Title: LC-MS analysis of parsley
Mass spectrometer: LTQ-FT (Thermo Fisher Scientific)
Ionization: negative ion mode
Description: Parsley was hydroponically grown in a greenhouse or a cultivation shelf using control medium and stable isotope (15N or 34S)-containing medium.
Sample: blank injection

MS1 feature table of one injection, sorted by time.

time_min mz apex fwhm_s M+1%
104.77 505.2656 1.7e3 18 -
104.77 637.3453 1.7e3 15 -
104.82 677.5342 3.0e3 23 -
104.82 583.4587 2.9e3 15 -
104.82 623.4895 2.6e3 73 -
104.82 619.5675 2.4e3 33 -
104.82 454.2749 2.1e3 13 -
104.82 793.5146 2.0e3 18 -
104.82 520.8441 2.0e3 41 -
104.82 607.5687 1.9e3 13 -
104.82 681.9611 1.9e3 20 -
104.82 759.5055 1.9e3 18 -
104.82 563.5443 1.7e3 29 -
104.82 723.5418 1.7e3 20 -
104.82 287.1141 1.7e3 38 -
104.82 679.5196 1.5e3 18 -
104.86 1000.8306 3.2e3 111 -
104.86 681.5418 3.1e3 30 -
104.86 356.4638 2.9e3 22 -
104.86 775.5601 2.3e3 20 -
104.86 537.4167 2.3e3 33 -
104.86 394.6707 2.2e3 42 -
104.86 833.5425 2.2e3 20 -
104.86 516.7301 2.1e3 23 -
104.86 523.4378 2.0e3 33 -
104.90 567.4637 3.4e3 217 -
104.90 448.2639 2.5e3 47 -
104.90 549.5266 2.2e3 33 -
104.90 315.7296 2.2e3 13 -
104.90 516.2357 2.0e3 31 -
104.90 744.4910 1.9e3 15 -
104.90 220.7769 1.5e3 13 -
104.90 688.5647 1.5e3 18 -
104.94 609.4743 3.7e3 168 -
104.94 334.8602 3.4e3 24 -
104.94 1018.8575 3.1e3 15 -
104.94 763.6046 2.7e3 73 -
104.94 539.4689 2.6e3 18 -
104.94 701.5581 2.4e3 38 -
104.94 425.0179 2.4e3 13 -
104.94 220.7782 1.9e3 17 -
104.94 403.1979 1.8e3 18 -
104.94 315.7257 1.7e3 15 -
104.94 691.5912 1.7e3 15 -
104.94 676.6040 1.5e3 22 -
104.99 736.6576 2.6e3 18 -
104.99 954.6766 1.9e3 10 -
105.03 613.8837 4.1e3 10 -
105.03 381.0445 3.8e3 24 -
105.03 356.4577 2.6e3 21 -
105.03 502.2870 2.6e3 19 -
105.03 409.2638 2.5e3 16 -
105.03 480.1745 2.1e3 37 -
105.13 442.0255 3.2e3 11 -
105.13 409.2833 2.2e3 28 -
105.13 1348.9352 1.8e3 31 -
105.13 190.5307 9.9e2 14 -
105.18 364.7991 3.6e3 13 -
105.18 334.8801 3.4e3 14 -
105.18 262.8584 2.4e3 13 -
105.18 480.8140 1.1e3 10 -
105.18 482.2125 8.6e2 26 -
105.21 146.9387 4.0e3 7 -
105.21 565.6126 9.5e2 23 -
105.35 409.2875 1.3e3 14 -
105.40 526.2273 3.3e3 15 -
105.40 736.7082 2.3e3 26 -
105.40 442.0297 1.5e3 15 -
105.50 613.9311 2.2e3 65 -
105.50 480.4748 1.9e3 29 -
105.50 409.2728 1.1e3 26 -
105.55 690.6395 2.3e3 17 -
105.55 526.1960 1.6e3 17 -
105.55 581.5805 1.4e3 20 -
105.55 442.0071 8.6e2 17 -
105.94 581.6077 1.9e3 11 -
105.94 442.0248 8.8e2 19 -
105.98 1381.3015 1.0e3 31 -
106.12 480.4687 1.4e3 39 -
106.34 650.0594 1.1e3 19 -
106.43 650.0300 1.6e3 20 -
106.43 581.6369 9.5e2 19 -
106.54 581.6292 1.9e3 16 -
106.54 526.2369 1.8e3 13 -
106.54 650.0546 1.8e3 16 -
106.54 480.4799 1.4e3 45 -
106.54 613.9424 1.3e3 21 -
106.54 736.7287 1.2e3 24 -
106.54 552.5499 1.0e3 40 -
106.54 409.2978 8.6e2 32 -
106.54 356.4845 8.4e2 21 -
106.64 480.4725 1.2e3 12 -
106.84 581.6269 1.7e3 12 -
106.89 581.5927 2.0e3 12 -
106.89 526.2066 1.8e3 18 -
106.89 613.9007 1.4e3 12 -
